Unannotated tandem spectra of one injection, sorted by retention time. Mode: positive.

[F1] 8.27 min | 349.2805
97.0704:85 98.9869:58 100.8982:69 123.0380:63 125.0988:68 133.0584:54 137.0604:58 142.0923:52 167.1742:70 169.1038:70 174.1284:56 175.1511:75 178.0964:66 189.1230:69 189.1699:52 193.0919:76 207.1844:56 217.1639:66 218.1647:55 221.2078:63 243.9435:55 266.9259:75 268.2146:75 278.8980:65 285.2328:56 287.2388:58 289.0692:62 291.3636:59 303.2380:100 305.2142:62 307.2241:77 327.2175:55 342.1532:75 347.1780:62 347.2522:93 347.6842:62

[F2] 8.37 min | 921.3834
90.9718:18 174.0843:16 223.0973:21 234.0964:17 244.1681:18 265.2101:18 272.1854:18 274.1008:24 276.0953:21 288.1037:18 307.0728:18 310.7161:18 340.9264:21 355.1440:16 381.1927:17 408.2314:21 409.2088:20 422.8097:16 431.2042:17 439.1886:50 440.2091:16 441.2130:22 442.2238:17 471.1810:27 472.1719:27 474.1773:17 504.1512:18 505.1599:58 507.1818:100 515.8761:17 553.2526:24 677.9830:20 797.4377:21 809.4259:19 818.3254:19 897.4070:24

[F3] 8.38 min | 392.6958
113.9956:8 152.0606:10 175.0543:10 176.0533:8 193.1285:9 193.1976:8 233.0383:16 235.1294:9 241.1435:10 248.9444:7 251.0471:100 252.0528:18 253.0670:8 261.0729:8 268.0265:9 313.2320:10 324.0486:8 327.9279:7 335.2565:9 347.2515:9 348.7731:8 359.2650:9 364.1685:7 365.2551:8 374.2794:12 375.1921:9 377.2256:8 391.1892:7

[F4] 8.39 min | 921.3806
95.0856:62 177.0863:48 192.0132:39 242.1456:47 248.1415:44 275.0980:49 281.1429:50 286.1721:40 301.2164:44 325.1779:48 336.0403:42 340.1487:51 373.1066:39 391.1186:45 398.0738:50 408.1593:46 441.2172:57 443.2279:75 448.2157:45 471.1736:91 473.1796:49 475.2086:41 507.1758:48 508.1928:60 509.1678:59 534.1917:42 588.2479:50 593.3300:42 656.4181:53 687.0698:50 790.0074:42 809.4209:70 810.3947:49 840.2388:42 897.4216:100 898.4067:82

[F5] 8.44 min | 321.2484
109.0979:26 135.0904:35 179.1470:36 195.1517:32 291.6834:30 295.2107:40 297.1897:33 298.0820:26 319.2256:100 319.2639:50 319.3204:45

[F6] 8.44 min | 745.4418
111.0473:5 177.0231:5 180.0695:4 203.1328:4 208.1452:5 219.1094:5 243.9253:4 273.0404:9 276.0684:4 278.1079:4 301.1330:4 349.1331:5 354.2780:4 355.2286:100 356.2306:18 357.2268:14 358.2437:4 362.9314:4 366.2819:4 369.9155:4 391.2358:4 395.2717:5 397.2201:4 403.0660:4 413.1847:53 413.2560:14 414.1866:10 415.2062:5 429.1611:4 430.1920:4 435.2201:5 438.9175:5 472.2886:4 477.2606:4 485.4006:5 700.4987:4

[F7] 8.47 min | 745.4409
143.0806:6 179.1120:5 216.9206:5 220.1113:5 226.9507:6 245.1190:9 265.9744:5 269.1504:5 272.1188:6 273.0267:22 281.1551:5 301.1383:7 305.1697:5 315.1033:5 319.1562:5 321.2365:11 330.7573:5 355.2278:100 356.2329:19 357.2301:15 358.2218:5 382.2680:5 385.7259:5 409.2234:5 413.1868:33 413.2575:7 414.0913:5 414.1844:8 415.1922:6 415.2930:6 416.2714:5 417.3069:5 419.2690:5 459.2657:5 474.9547:5 569.2886:5

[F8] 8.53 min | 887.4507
147.1128:20 149.0931:18 163.0917:13 164.1095:13 165.1264:17 167.0072:14 191.9438:15 194.1024:13 228.9830:14 248.1451:34 252.1241:12 278.1036:63 280.1264:19 281.1346:33 290.2240:12 295.1267:16 385.2303:21 386.8446:12 401.2119:26 403.2112:13 407.1977:25 419.2246:100 420.2164:29 421.2331:15 421.8364:14 422.2433:23 467.2182:15 473.1922:17 537.3445:12 768.0711:13 775.1446:14 809.2148:14 845.3929:18 846.3941:15 863.4211:24 885.5253:13

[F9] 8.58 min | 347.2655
53.0689:63 95.0834:79 113.0584:57 138.0592:75 151.1172:57 171.0940:59 182.8241:60 233.1228:65 236.2069:56 249.0850:100 255.1340:71 281.9084:65 283.0566:68 301.2086:60 303.2284:74 313.2172:56 325.2056:62 331.1340:53 331.2531:63 345.1444:85 345.2328:96 345.2476:35

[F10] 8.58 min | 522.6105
171.0862:100 249.1133:75 262.1277:68 270.3269:64 271.3080:86 272.0568:90 296.1032:69 309.1533:61 311.1994:78 341.2084:68 348.2560:66 355.9647:63 356.2312:63 368.1877:66 397.2554:64 415.7167:90 418.2802:61 429.9482:63 439.2339:66 455.8405:64 456.9285:59 462.2041:68 485.2936:73 490.8239:80 499.0027:68 503.3362:73 505.2930:63 511.7531:97 520.3057:90 520.7074:97

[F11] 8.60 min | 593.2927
107.0852:50 194.1326:52 197.0792:47 198.9520:58 211.1029:51 222.1081:51 226.9462:48 233.0587:54 240.0656:48 250.1376:50 258.0975:47 278.1116:51 291.2073:47 349.8724:48 391.1602:49 409.6903:50 419.2160:54 420.2289:50 436.2143:48 445.3250:52 446.2253:48 449.1743:52 451.1951:80 459.9010:61 460.2138:61 461.2302:96 476.2605:48 505.2285:51 519.2377:54 520.7339:52 527.3121:61 533.2474:100 562.3934:64 567.2823:57 577.4390:49 590.4246:70

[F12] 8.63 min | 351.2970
107.0297:26 129.9921:32 133.0998:24 135.1134:30 139.0075:20 147.0799:20 157.1225:23 160.1377:26 182.1281:25 185.1534:22 186.1233:25 195.1775:26 199.1628:31 213.1799:29 217.1171:19 221.1162:19 228.1949:28 255.2394:26 265.2645:26 273.1045:22 293.2856:40 294.2942:59 295.2035:20 303.2229:44 307.2672:20 311.2941:66 319.8322:22 331.2550:24 333.2749:90 334.2739:22 344.1951:26 347.2556:57 348.2315:21 348.2647:51 349.1852:100 349.2572:38

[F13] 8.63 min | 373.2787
119.0806:76 143.0902:84 149.0213:74 160.1251:94 173.9999:92 174.1337:66 188.2381:92 227.8284:89 238.9083:63 249.0787:95 255.2293:71 266.2245:79 294.2062:100 311.1888:71 316.1922:66 355.2443:84 356.1035:98 370.2902:58 371.1384:48 371.2019:71 371.2602:94 371.3820:64

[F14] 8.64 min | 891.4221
88.8831:31 137.0815:27 173.1271:31 187.0403:27 246.1288:44 288.0915:28 289.0863:29 326.6997:30 353.2822:26 374.2586:24 389.1566:29 392.0779:30 407.2262:35 439.2135:31 441.2060:44 442.2828:24 459.2448:28 473.1709:63 474.1745:26 476.1936:26 478.1776:24 479.1606:32 490.1772:24 506.1519:28 507.1881:63 508.1692:42 521.2249:26 729.3592:35 776.4031:39 804.1801:31 863.3947:100 864.3958:95 865.3964:31 866.3726:26 888.4005:56 888.4758:26

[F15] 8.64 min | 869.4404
97.0125:17 133.1005:19 135.1151:22 138.0380:16 145.0980:17 163.1131:32 165.0609:19 193.0916:15 195.1264:16 204.0871:18 206.1047:16 244.1156:22 246.1306:90 247.1369:58 262.1437:16 263.1580:25 264.0918:22 264.1380:25 278.1033:100 279.1061:28 280.1015:25 292.0886:20 295.1302:21 310.0868:47 310.1509:15 312.0861:20 385.2290:28 386.2283:19 417.2003:24 418.2089:19 419.2389:17 451.2072:55 589.2003:21 590.2126:17 730.3160:15 867.4763:16

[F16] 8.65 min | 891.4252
230.1615:8 234.1171:9 286.2149:10 288.1020:19 289.1066:20 373.2625:19 387.2398:10 407.2025:9 408.2063:15 413.2276:10 425.1927:10 429.2087:9 439.1987:11 440.2041:9 441.2184:47 442.2224:22 447.2235:9 473.1745:58 474.1695:17 475.1802:8 477.1743:9 482.5421:8 505.1643:13 507.1800:40 508.1872:27 509.1691:11 848.4399:12 863.4099:100 864.4098:44 865.4092:34 866.4039:9 867.3824:11 875.3693:8 887.4016:9 888.3598:8 889.4706:9

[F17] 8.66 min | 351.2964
139.0005:33 148.0708:35 149.0261:35 160.1402:29 161.1362:26 163.1526:32 171.0705:28 178.1151:34 185.1543:29 210.1935:31 218.1913:27 219.1826:41 228.2159:40 235.0922:37 235.1257:38 251.2750:35 252.2883:41 275.2654:35 294.2915:29 311.1678:77 311.2029:26 311.2868:60 312.8721:27 319.2525:28 333.2708:79 333.3604:26 349.1901:100 349.2454:62 349.2895:32 349.3371:35

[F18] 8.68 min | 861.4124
130.1667:56 135.0139:54 227.0542:52 243.1146:67 246.1277:52 258.0934:51 267.1079:58 278.0946:58 330.1389:69 348.0627:68 353.2147:54 373.2185:55 373.2695:80 374.2935:52 388.2542:81 389.2387:51 389.3015:54 409.2235:54 415.2054:57 427.3036:51 441.1619:55 444.2385:65 453.2020:60 471.1773:51 473.1721:51 477.1624:100 479.2219:58 503.2643:56 521.7379:56 541.1506:60 570.2811:61 648.6251:56 701.4718:56 718.3914:67 859.4708:62 859.5435:61

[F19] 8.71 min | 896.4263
121.1028:4 127.0019:4 177.1182:5 206.1036:4 260.1024:4 278.2607:4 278.9580:4 286.2318:4 288.1096:5 291.1194:4 336.0757:4 339.2122:5 392.1528:4 399.2007:4 409.2440:4 421.2638:5 429.1359:4 439.2002:6 440.2241:6 441.2132:4 469.3054:4 476.1918:8 487.2296:4 505.1612:12 508.1765:4 523.3619:4 593.2507:4 763.8534:4 864.3967:17 865.3997:18 866.3962:6 891.4025:11 892.4085:60 893.4033:100 893.5393:6 894.4062:52

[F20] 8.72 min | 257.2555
97.1058:33 101.0603:32 103.0771:64 107.0854:33 111.0830:34 111.1109:32 115.9558:37 117.0903:100 127.0356:32 129.0888:34 135.1135:39 139.1120:59 139.1484:39 140.1193:35 143.1189:38 145.1267:71 153.1269:86 156.9092:37 157.1236:33 157.1659:38 159.1408:48 171.0577:34 173.1505:95 174.1547:37 177.1340:33 181.1536:32 181.2005:35 191.1693:45 193.1226:34 195.1655:35 201.1841:36 211.1235:40 215.1991:33 237.2276:35 239.2376:36 240.1555:38

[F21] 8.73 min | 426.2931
119.0872:39 139.0475:39 145.1072:39 162.0391:53 164.0519:56 170.1041:41 178.0807:40 181.1067:40 203.1781:40 206.1029:82 215.0702:44 218.1063:50 220.1180:40 232.1217:53 246.1051:41 246.1298:100 247.1298:53 273.0240:62 276.2204:46 285.2306:40 294.2611:45 302.2163:49 303.7415:44 304.1730:42 313.2055:65 328.2048:38 331.2135:50 332.2321:42 336.2000:41 359.2089:48 411.3568:38 415.6886:40 418.2096:55 423.3072:44 423.3491:44 424.3034:60

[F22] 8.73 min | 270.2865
111.1144:100 117.0703:71 128.9532:62 135.1204:49 150.1455:51 155.1795:73 179.1416:68 184.9122:51 187.1453:49 191.1042:62 213.1576:64 250.1885:48

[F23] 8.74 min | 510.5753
100.1125:6 103.0762:7 109.1014:14 111.1165:12 117.0918:6 121.0623:6 137.1292:6 141.1621:6 162.0594:8 163.1223:7 191.1619:7 205.1851:6 224.1054:7 237.2263:9 239.2382:100 240.2406:25 252.2033:6 257.2478:70 258.2510:31 259.1410:7 261.1046:6 263.1597:10 275.2591:32 276.1907:7 278.0917:6 338.1471:7 349.2036:6 423.3205:8 439.2759:6 441.3256:9 442.3167:8 467.7985:6 507.3270:6 508.2581:6 508.2940:11 508.3246:9

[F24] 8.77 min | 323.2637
80.8973:48 98.0590:52 111.0809:64 121.0974:43 138.1319:38 181.1363:39 229.9869:38 237.1867:47 238.1927:48 257.1817:40 257.2455:42 261.2527:38 262.2344:55 267.1476:39 280.2324:34 289.2491:40 303.2884:33 307.2782:54 320.9615:51 321.1569:41 321.1855:60 321.2385:100

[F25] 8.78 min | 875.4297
185.1369:8 196.0867:8 203.1272:8 224.9910:8 251.1178:8 257.1020:9 258.0982:8 282.2743:12 301.2056:8 354.2257:8 394.2223:13 407.2052:10 409.2284:11 421.1733:21 422.1754:8 423.1921:9 425.1835:11 439.1840:26 440.1920:23 441.1948:27 443.2463:8 453.1861:12 457.1988:100 458.2067:19 459.2098:74 460.2122:36 460.2654:16 461.2008:11 481.1848:8 489.1582:11 490.1695:14 491.1788:16 529.1907:9 873.4078:8 873.5336:12 873.6235:10

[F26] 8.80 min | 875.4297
150.1309:5 166.0676:5 172.9597:5 216.1375:7 222.0699:5 259.1922:5 301.2079:6 310.1617:6 313.2126:5 394.1923:8 396.2131:6 397.2349:6 409.2326:12 417.2313:5 421.1712:10 423.1870:11 439.1818:14 440.1884:5 441.1993:29 442.2126:9 443.2056:8 455.3015:7 457.1952:100 458.1988:13 459.0405:6 459.2098:65 460.2090:28 460.2756:6 461.2072:21 490.1706:6 491.1953:11 519.2379:5 710.6705:6 871.4265:9 872.4174:6 872.5881:6

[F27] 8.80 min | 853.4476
124.1170:14 147.1138:12 149.0651:13 168.0914:12 169.0953:16 234.9338:12 248.1471:100 261.1422:16 263.1580:18 273.1474:13 278.1025:58 279.1443:15 280.1165:17 281.1355:13 283.1204:12 295.1276:52 297.1293:19 301.2097:20 385.2359:22 399.1842:23 401.2163:15 417.1976:47 418.2049:22 419.2178:61 420.2144:15 421.2244:26 432.1954:12 433.1967:16 437.1994:14 441.3214:12 553.2758:16 573.2694:12 595.4514:12 703.4343:13 849.4541:15 851.4302:12

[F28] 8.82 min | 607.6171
111.1300:9 126.1380:10 128.0804:10 128.8900:9 133.0976:9 147.1114:10 153.0604:8 173.0817:9 178.1657:9 179.1869:8 199.1068:10 207.1447:9 234.2299:10 293.2823:16 294.3020:10 295.2940:25 296.9735:9 313.3048:11 321.3142:11 323.2643:10 325.3063:15 335.3239:9 374.3903:9 404.9293:11 498.3056:9 541.5623:16 543.3519:9 547.3241:10 559.5692:13 560.5961:12 571.5791:19 589.5916:100 590.5892:49 591.5955:20 605.2654:9 605.3680:10

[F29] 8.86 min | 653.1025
276.8491:9 281.1445:10 323.2609:14 326.2831:15 326.7972:11 332.2802:15 333.2375:12 335.2050:13 336.2927:12 337.2930:10 341.2956:15 344.2935:15 350.3124:10 351.3073:10 363.1749:16 365.2279:14 369.2659:18 451.2598:13 461.2943:12 471.9168:18 479.2955:17 480.2935:11 481.2936:11 487.4282:15 488.4205:11 496.4328:20 496.9378:15 497.4246:10 497.9594:10 498.4248:12 517.3448:11 559.3577:13 577.3794:15 578.3786:10 651.2771:11 651.4462:100

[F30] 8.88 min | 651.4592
107.0834:30 169.0990:32 212.0613:31 215.1404:31 218.0007:30 266.1340:30 307.1561:30 314.8781:32 320.1672:30 323.1501:34 323.2540:28 327.1643:33 331.7865:28 334.8010:28 335.2972:77 336.2978:100 341.2971:33 344.1846:30 347.2400:28 351.2895:44 363.1776:46 376.3371:28 378.2538:28 417.2683:29 419.2525:32 430.3615:28 438.2470:30 461.2856:41 493.4064:28 494.7065:28 501.3037:44 503.3029:58 504.2985:28 508.9674:32 649.4170:35 649.4345:37

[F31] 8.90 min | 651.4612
121.0678:46 138.0300:61 153.0564:39 181.0827:30 198.0528:64 210.0514:35 217.0617:32 227.0517:34 234.1357:34 240.1217:33 242.8980:30 278.1018:54 281.1424:37 291.1952:34 295.1456:43 309.2014:37 311.1442:84 327.2341:35 333.1758:30 339.1775:46 349.2335:39 353.1899:35 379.9154:46 389.3181:39 407.2738:69 413.0525:40 419.2700:47 420.2564:52 437.2506:51 475.3287:39 476.3442:47 503.2952:100 504.2867:67 504.3124:52 547.3105:30 560.3593:30

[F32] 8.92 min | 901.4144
138.0361:34 152.0535:27 163.1105:38 181.1251:22 192.0869:28 195.1089:41 227.0605:23 244.0831:32 244.1196:49 245.1225:22 246.1300:97 247.1309:84 248.1438:24 264.1573:28 277.0703:22 278.1011:100 279.1051:55 292.0776:40 295.1413:29 310.0791:22 311.0796:24 366.1555:24 385.2311:41 387.2451:56 417.2036:81 419.2256:55 420.2230:27 421.2431:34 422.2419:22 450.1764:65 451.1965:22 452.1905:33 482.1562:22 593.2598:26 635.2728:22 899.4918:37

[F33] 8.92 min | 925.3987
178.9944:5 207.1099:5 242.1463:6 259.9610:6 270.1925:9 288.0931:9 290.1118:5 303.1484:5 310.0735:5 407.2132:11 410.2463:7 425.1789:8 426.1754:6 439.1951:14 440.1952:9 441.2062:9 442.2294:6 453.1609:6 471.1811:6 472.1750:8 473.1922:15 474.1921:17 475.1824:10 477.2162:6 504.1521:8 505.1570:17 506.1602:18 507.1713:13 507.4233:5 508.1681:6 509.1783:5 522.5953:7 895.3394:6 921.9963:16 922.9993:12 923.3699:100

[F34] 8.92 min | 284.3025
102.0887:49 107.0831:40 123.1196:45 125.0943:49 129.0886:51 137.0417:63 139.1150:32 145.0697:38 149.1309:74 150.1355:90 153.1228:36 156.0627:68 158.1524:40 167.1896:41 169.1037:41 181.1559:37 181.1921:50 182.1574:55 199.1597:37 201.1440:50 209.1979:100 214.2129:39 241.2198:44 247.1825:53 247.2433:54 248.2692:48 249.1664:47 265.2477:77

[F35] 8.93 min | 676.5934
141.0957:10 147.0894:10 167.0790:9 175.1273:12 202.0762:10 261.1363:11 263.1301:9 263.9504:9 269.1928:9 280.1352:9 332.2750:11 343.2337:15 347.2597:18 348.2964:12 351.2022:17 351.2867:100 352.2170:9 352.2824:42 355.2527:9 374.2318:9 391.2508:13 405.1208:12 408.2018:10 429.2179:11 463.2349:9 468.1979:10 485.2375:9 490.1493:9 505.8560:10 516.7195:13 549.7460:11 571.4408:11 611.8455:10 655.8141:12 673.4266:11 673.7461:13

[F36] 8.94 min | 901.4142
48.0484:24 90.9182:25 97.0114:28 127.0442:23 137.0416:25 138.0363:24 152.0475:25 163.1124:71 246.1302:100 247.1380:64 248.1310:46 259.0249:25 263.1587:36 264.1635:32 278.1021:91 280.1129:24 292.0836:45 295.1281:26 311.0759:25 387.2483:31 418.2182:34 451.1858:24 452.2082:37 453.1929:32 457.1954:26 463.3243:24 484.1738:23 522.5886:24 581.3268:23 623.3097:27 738.7146:24 760.2747:48 897.5614:24 898.4140:27 899.4144:36 899.4966:26

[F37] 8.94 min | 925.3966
156.0849:10 158.9663:11 163.1040:11 192.9838:15 194.0881:10 221.1098:11 255.1207:12 275.1005:11 298.2357:10 319.9382:10 339.2261:11 363.2069:10 394.1993:11 395.2032:10 400.2141:14 404.2358:10 409.2393:10 423.1882:10 425.1754:13 426.1995:14 427.1853:12 439.2059:31 440.1909:11 441.2120:14 441.9849:14 448.9044:10 472.1920:15 505.1630:28 683.3428:10 790.9835:11 896.3658:11 897.4064:15 922.0043:70 922.5217:12 923.0070:21 923.3787:100

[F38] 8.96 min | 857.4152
177.0917:34 243.9509:34 246.1328:42 247.1702:41 255.0703:41 262.1308:35 264.1316:36 270.9782:35 311.9458:38 317.2259:34 322.2167:35 385.3120:42 407.2082:67 408.2181:55 421.3289:35 434.1912:38 439.2087:51 452.1925:50 455.2798:60 463.1924:61 473.1737:100 474.1743:84 475.1699:70 479.2307:34 499.3625:48 519.1194:36 652.3293:36 663.1304:37 667.1530:37 678.3347:37 815.4515:34 841.8398:34 853.4197:55 854.4257:87 855.4222:86 855.5627:41

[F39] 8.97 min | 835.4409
165.0563:16 195.1016:11 223.1115:10 226.9516:24 246.1301:32 247.1413:33 256.0053:11 259.0574:14 263.1596:14 264.0994:15 276.0885:11 278.1023:100 279.1082:35 280.1033:22 280.1097:15 281.1652:11 289.9223:10 295.1324:23 310.0790:15 311.0806:28 326.2000:13 327.2275:11 362.2263:11 385.2388:28 386.2465:12 417.2017:30 418.2191:13 420.3576:11 428.2336:15 430.9221:11 450.1856:16 451.1927:11 492.2660:11 543.2539:11 559.2117:12 696.3148:17

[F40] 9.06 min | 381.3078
109.1009:87 127.1161:49 129.0727:44 135.0855:67 145.1128:54 155.1495:71 158.9565:42 183.0984:49 187.1423:41 216.1857:42 219.1678:51 243.9589:63 244.1174:60 251.0919:49 252.8762:52 261.2198:44 267.2119:48 296.8907:42 299.2297:52 303.2757:100 305.2721:46 308.2895:44 321.2437:68 322.2593:51 331.7638:49 332.1770:59 337.1631:42 339.2521:43 340.8700:69 345.2475:43 358.1521:41 361.2441:77 365.3412:56 379.2058:69 379.2394:42 379.3059:49

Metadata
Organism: Cyanobacteria
Acquired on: maXis
Preparation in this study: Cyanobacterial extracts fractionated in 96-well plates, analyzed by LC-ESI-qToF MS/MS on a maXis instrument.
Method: LC-ESI-qToF MS/MS, maXis
Title: Cyanobacteria
